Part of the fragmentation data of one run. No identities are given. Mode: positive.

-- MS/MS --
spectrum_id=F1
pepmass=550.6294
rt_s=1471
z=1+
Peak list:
550.7900 [100]

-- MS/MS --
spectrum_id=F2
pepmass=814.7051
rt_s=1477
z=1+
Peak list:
90.1063 [3] / 184.0734 [100] / 185.0764 [7] / 191.9075 [3] / 195.9224 [3] / 207.9987 [3] / 212.0042 [3] / 230.7818 [3]
264.2682 [19] / 265.2725 [24] / 266.2750 [6] / 292.3564 [3] / 348.3104 [3] / 432.0252 [3] / 445.3316 [3] / 566.5295 [3]
638.7518 [3] / 677.0732 [4] / 701.8067 [3] / 708.9530 [3] / 719.7496 [3] / 723.3996 [4]

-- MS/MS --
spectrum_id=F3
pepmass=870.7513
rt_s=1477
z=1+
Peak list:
184.0505 [13] / 632.5945 [19] / 650.5364 [10] / 794.1247 [17] / 794.7300 [100] / 810.8478 [3] / 811.9998 [12] / 812.6970 [31]
813.6223 [3]

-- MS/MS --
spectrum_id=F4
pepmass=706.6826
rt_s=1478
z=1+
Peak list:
101.9253 [4] / 171.0149 [4] / 184.0735 [100] / 298.3390 [5] / 305.9399 [4] / 343.7221 [4] / 354.7697 [4] / 356.3505 [9]
357.2816 [4] / 428.4370 [4] / 454.2236 [5] / 500.7492 [4] / 539.0345 [4] / 579.3647 [8] / 580.3641 [17] / 594.0566 [4]
670.5548 [5]

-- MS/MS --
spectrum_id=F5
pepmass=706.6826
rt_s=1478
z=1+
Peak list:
184.1169 [17] / 309.2269 [2] / 335.2205 [2] / 357.4091 [5] / 454.3768 [5] / 560.7994 [4] / 564.3597 [2] / 565.6429 [5]
579.6238 [4] / 580.4521 [27] / 629.7206 [2] / 630.9433 [5] / 646.5853 [6] / 648.5341 [6] / 659.9062 [3] / 662.5722 [2]
670.7660 [2] / 675.6624 [10] / 687.8682 [2] / 688.6659 [12] / 696.9616 [2] / 706.6742 [100]

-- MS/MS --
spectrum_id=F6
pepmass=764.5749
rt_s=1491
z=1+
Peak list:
184.0713 [16] / 524.9614 [5] / 526.4650 [6] / 579.5379 [16] / 595.3286 [5] / 623.5631 [12] / 640.6501 [6] / 663.5369 [10]
666.6359 [6] / 674.5108 [6] / 704.5226 [12] / 705.5057 [6] / 706.5745 [12] / 708.4999 [5] / 721.8115 [8] / 729.6226 [5]
730.6189 [5] / 745.6688 [66] / 746.5982 [93] / 747.4302 [7] / 748.5407 [13] / 764.5798 [100]

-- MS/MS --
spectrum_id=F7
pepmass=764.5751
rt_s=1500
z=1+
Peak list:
184.1209 [6] / 378.3903 [3] / 497.6064 [4] / 579.6959 [7] / 621.7590 [7] / 622.8251 [18] / 623.6783 [100] / 640.5298 [8]
663.4324 [10] / 679.5384 [3] / 703.8947 [9] / 704.6910 [3] / 705.6214 [7] / 706.6570 [6] / 717.3923 [3] / 720.8714 [3]
721.6897 [3] / 726.3994 [3] / 745.6475 [52] / 746.6237 [82] / 747.5330 [8] / 748.6456 [10]

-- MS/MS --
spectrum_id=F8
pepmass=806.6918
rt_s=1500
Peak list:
184.0577 [100] / 185.0443 [21] / 186.0438 [5] / 719.5854 [2] / 745.7307 [1] / 746.5719 [1] / 747.6701 [1] / 763.6073 [2]
787.6719 [10] / 788.7156 [13] / 789.5047 [1]

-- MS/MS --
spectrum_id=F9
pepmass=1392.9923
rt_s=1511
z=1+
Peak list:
548.0074 [14] / 576.1589 [14] / 774.4520 [15] / 799.5740 [25] / 803.5193 [11] / 816.5852 [16] / 818.5995 [59] / 824.2390 [36]
845.6716 [17] / 846.4884 [33] / 854.0228 [12] / 871.5161 [20] / 872.6132 [16] / 1040.5031 [12] / 1136.2894 [23] / 1235.2246 [7]
1237.1572 [7] / 1260.6315 [26] / 1294.2091 [26] / 1350.9471 [19] / 1374.2838 [21] / 1375.0917 [100]

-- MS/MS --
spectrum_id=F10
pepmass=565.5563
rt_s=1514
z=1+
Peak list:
113.1451 [13] / 123.1328 [7] / 127.1282 [29] / 137.1365 [9] / 155.1628 [31] / 165.1971 [8] / 169.1162 [31] / 179.1520 [7]
197.2186 [19] / 211.1683 [5] / 253.2284 [48] / 281.2858 [17] / 291.3581 [43] / 297.3539 [54] / 307.9956 [3] / 309.3091 [100]
327.2511 [4] / 483.6981 [2] / 503.6662 [2] / 507.4169 [2] / 547.6619 [4] / 548.4860 [2]

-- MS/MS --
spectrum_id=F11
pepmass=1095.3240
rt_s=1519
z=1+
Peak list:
513.0905 [23] / 626.7838 [23] / 725.7264 [33] / 758.6826 [22] / 768.3785 [46] / 780.8852 [30] / 786.8713 [28] / 812.5975 [34]
874.8905 [28] / 893.6749 [25] / 956.7725 [49] / 1008.1456 [33] / 1014.5519 [57] / 1038.0300 [53] / 1050.1885 [22] / 1059.7908 [24]
1062.6299 [33] / 1073.0079 [29] / 1074.8501 [61] / 1076.9402 [26] / 1077.9177 [100] / 1078.9059 [62]

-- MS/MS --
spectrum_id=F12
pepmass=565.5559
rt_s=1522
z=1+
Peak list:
113.1223 [15] / 123.1620 [5] / 127.1498 [23] / 137.1669 [8] / 141.1130 [29] / 151.1743 [4] / 155.2017 [27] / 169.0709 [30]
183.1566 [24] / 207.2194 [5] / 211.2547 [13] / 239.2414 [27] / 253.2612 [46] / 257.2926 [8] / 263.3186 [8] / 281.2894 [19]
291.3498 [36] / 297.3400 [55] / 309.3371 [100] / 310.3766 [6] / 537.7310 [3] / 547.5933 [11]

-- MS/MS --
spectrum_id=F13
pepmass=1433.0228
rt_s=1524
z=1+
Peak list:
575.5176 [11] / 576.3010 [9] / 827.3960 [27] / 831.5255 [13] / 833.5530 [9] / 837.8071 [9] / 839.3828 [21] / 841.4880 [32]
845.5415 [48] / 853.5039 [45] / 857.4470 [54] / 859.5188 [100] / 867.4065 [31] / 869.4547 [10] / 870.8983 [10] / 871.5396 [100]
873.5769 [23] / 881.4451 [11] / 885.5774 [55] / 887.6061 [24] / 899.5187 [13] / 1415.8412 [22]

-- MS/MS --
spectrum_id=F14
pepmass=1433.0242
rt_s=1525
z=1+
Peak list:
550.5442 [29] / 599.4990 [32] / 698.0122 [43] / 831.4994 [93] / 839.4053 [98] / 840.5323 [96] / 842.9327 [76] / 844.5223 [39]
853.3966 [41] / 857.5083 [84] / 865.6406 [32] / 872.7627 [53] / 883.5176 [30] / 886.5876 [100] / 1082.8683 [29] / 1105.5646 [36]
1371.1830 [71] / 1374.3785 [60] / 1375.3517 [53] / 1376.9893 [46] / 1415.1312 [59] / 1423.1116 [70]

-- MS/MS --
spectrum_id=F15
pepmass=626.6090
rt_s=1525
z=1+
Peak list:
177.1547 [7] / 265.1913 [14] / 286.3357 [6] / 289.3206 [6] / 301.3004 [8] / 312.3567 [35] / 314.3127 [7] / 339.3165 [23]
340.3893 [49] / 342.4199 [7] / 345.4277 [11] / 360.4289 [11] / 389.3483 [9] / 540.5718 [8] / 566.4103 [16] / 567.2586 [10]
568.5974 [17] / 583.3024 [6] / 591.6423 [100] / 592.5215 [6] / 608.5420 [50] / 609.5182 [67]

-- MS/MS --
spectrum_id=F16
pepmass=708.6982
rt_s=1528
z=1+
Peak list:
184.1507 [10] / 306.2716 [10] / 338.3480 [19] / 341.4186 [14] / 359.4179 [19] / 365.3849 [11] / 395.3618 [15] / 442.7128 [12]
547.0131 [13] / 563.9656 [13] / 566.6330 [20] / 577.5103 [13] / 610.7744 [12] / 632.4916 [43] / 641.2514 [19] / 648.6630 [29]
650.7000 [100] / 663.1314 [35] / 672.5027 [11] / 690.7876 [39] / 692.4304 [19] / 699.8589 [21]

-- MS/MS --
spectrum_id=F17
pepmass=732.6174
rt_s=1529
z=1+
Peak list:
90.1139 [1] / 95.9849 [1] / 97.1014 [2] / 102.9851 [8] / 107.9338 [1] / 115.9698 [1] / 120.9956 [44] / 154.9098 [1]
161.0145 [1] / 168.1625 [1] / 184.0737 [100] / 193.0170 [8] / 229.9389 [1] / 324.0594 [1] / 348.6823 [1] / 389.4130 [1]
434.1528 [1] / 477.5397 [1] / 537.4454 [1] / 572.7866 [1] / 672.6281 [26] / 674.6353 [7]

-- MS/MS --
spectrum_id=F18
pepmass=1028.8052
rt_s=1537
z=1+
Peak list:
484.4419 [8] / 504.4670 [43] / 522.4818 [15] / 690.6381 [5] / 746.5835 [15] / 764.6176 [100] / 792.7083 [9] / 837.4296 [6]
845.8059 [20] / 858.8182 [7] / 888.6275 [8] / 946.9523 [7] / 968.2130 [25] / 968.9232 [29] / 970.1255 [19] / 970.9631 [10]
982.9268 [10] / 986.6086 [6] / 996.9877 [9] / 998.8705 [21] / 1009.7999 [7] / 1010.8557 [25]

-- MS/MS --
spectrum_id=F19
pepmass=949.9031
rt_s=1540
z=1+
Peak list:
132.0658 [2] / 268.3004 [7] / 338.3060 [17] / 399.3588 [100] / 399.4372 [1] / 605.5992 [74] / 949.9036 [4]

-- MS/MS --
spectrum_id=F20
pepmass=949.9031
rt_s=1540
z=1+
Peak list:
338.3480 [2] / 399.6620 [100] / 605.7371 [79] / 606.3895 [33] / 931.8444 [2]

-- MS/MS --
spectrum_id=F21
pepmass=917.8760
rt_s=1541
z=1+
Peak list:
101.9849 [2] / 268.3004 [5] / 338.3059 [9] / 367.3324 [100] / 580.5802 [1] / 605.5991 [42] / 618.5939 [3] / 899.8625 [1]
917.8772 [37]

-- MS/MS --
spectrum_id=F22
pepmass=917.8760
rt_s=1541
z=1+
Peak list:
268.3104 [1] / 338.3741 [1] / 580.6139 [2] / 605.9124 [100] / 618.6628 [2] / 899.8932 [13] / 917.8689 [2]

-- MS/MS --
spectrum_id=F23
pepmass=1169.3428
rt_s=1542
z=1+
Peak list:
440.4551 [18] / 577.4681 [28] / 592.2842 [21] / 654.8458 [19] / 754.8712 [18] / 858.8826 [14] / 887.7391 [22] / 892.6237 [15]
915.1886 [14] / 917.2490 [15] / 929.9887 [20] / 1034.3202 [16] / 1052.8240 [14] / 1081.8473 [20] / 1102.4097 [15] / 1108.8879 [15]
1110.9965 [27] / 1123.9299 [16] / 1140.1853 [14] / 1151.7888 [100] / 1152.8457 [94] / 1153.9945 [28]

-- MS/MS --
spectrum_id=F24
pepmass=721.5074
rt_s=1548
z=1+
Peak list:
184.0737 [100] / 185.0761 [13] / 203.1092 [4] / 285.7662 [4] / 319.9777 [5] / 437.2056 [8] / 446.6828 [4] / 474.4494 [4]
647.3395 [5] / 674.5186 [5]

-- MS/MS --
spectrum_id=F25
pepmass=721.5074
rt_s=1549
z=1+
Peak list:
184.0291 [100] / 185.0419 [15] / 239.1007 [5] / 364.4029 [6] / 366.3853 [22] / 386.2211 [6] / 397.2554 [40] / 437.3250 [11]
455.0278 [7] / 465.3392 [7] / 539.4272 [8] / 562.5751 [8] / 595.3813 [7] / 597.6141 [12] / 639.5619 [10] / 661.3187 [12]
661.9847 [14] / 663.2699 [25] / 702.8072 [25] / 703.7221 [46] / 704.5154 [13] / 712.1404 [9]

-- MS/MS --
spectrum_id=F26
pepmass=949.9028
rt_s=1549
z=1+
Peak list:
132.0656 [2] / 146.9820 [18] / 147.9859 [1] / 268.3004 [8] / 338.3059 [20] / 399.3586 [100] / 605.5986 [72] / 743.6846 [1]
744.6960 [8] / 765.6738 [1] / 766.6774 [11] / 890.6701 [4] / 949.9037 [4]

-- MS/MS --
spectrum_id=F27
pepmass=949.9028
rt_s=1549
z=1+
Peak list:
338.2990 [1] / 399.3521 [67] / 605.6045 [100] / 606.2161 [3] / 765.7276 [2] / 766.6898 [10] / 889.9187 [9] / 890.6935 [49]
931.7780 [2]

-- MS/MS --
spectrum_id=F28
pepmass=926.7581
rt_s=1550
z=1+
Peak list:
504.5319 [6] / 522.3748 [4] / 530.2321 [4] / 581.8081 [5] / 621.4769 [4] / 642.6094 [4] / 643.8030 [5] / 644.6042 [14]
662.5774 [22] / 673.8105 [6] / 674.6063 [10] / 690.7367 [4] / 743.7018 [9] / 768.7211 [3] / 795.6656 [4] / 828.9164 [3]
866.4459 [11] / 867.7567 [19] / 868.7656 [9] / 908.2597 [15] / 908.9683 [13] / 926.7681 [100]

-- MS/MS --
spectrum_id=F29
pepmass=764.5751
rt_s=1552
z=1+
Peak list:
184.1750 [4] / 378.4196 [4] / 493.4732 [11] / 497.4971 [20] / 521.6318 [4] / 579.7347 [4] / 618.7463 [3] / 623.5555 [11]
640.6929 [7] / 663.6867 [7] / 666.8133 [3] / 674.7078 [6] / 676.4995 [3] / 682.4274 [4] / 703.9465 [6] / 704.8706 [3]
719.8010 [3] / 720.5960 [7] / 745.6453 [39] / 746.6093 [100] / 747.5939 [8] / 748.6553 [10]

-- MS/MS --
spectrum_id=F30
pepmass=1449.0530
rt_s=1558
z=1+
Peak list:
575.5410 [9] / 577.3824 [20] / 599.5897 [10] / 828.6381 [37] / 830.3403 [11] / 845.5823 [10] / 846.7303 [15] / 852.9070 [10]
853.5621 [36] / 854.5491 [43] / 855.5684 [45] / 856.5483 [41] / 871.6963 [49] / 872.6982 [67] / 873.5337 [100] / 874.5316 [76]
877.5128 [26] / 878.6853 [10] / 879.6361 [37] / 899.7209 [14] / 900.5929 [31] / 1431.0603 [28]

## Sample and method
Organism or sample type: Homo sapiens
Acquired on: LTQ Orbitrap Velos
Study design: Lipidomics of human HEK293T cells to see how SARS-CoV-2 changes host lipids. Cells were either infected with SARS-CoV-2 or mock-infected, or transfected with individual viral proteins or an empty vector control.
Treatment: viral protein orf10 plasmid
Time: 48 h
Strain: HEK293T
Material: cells
Dataset: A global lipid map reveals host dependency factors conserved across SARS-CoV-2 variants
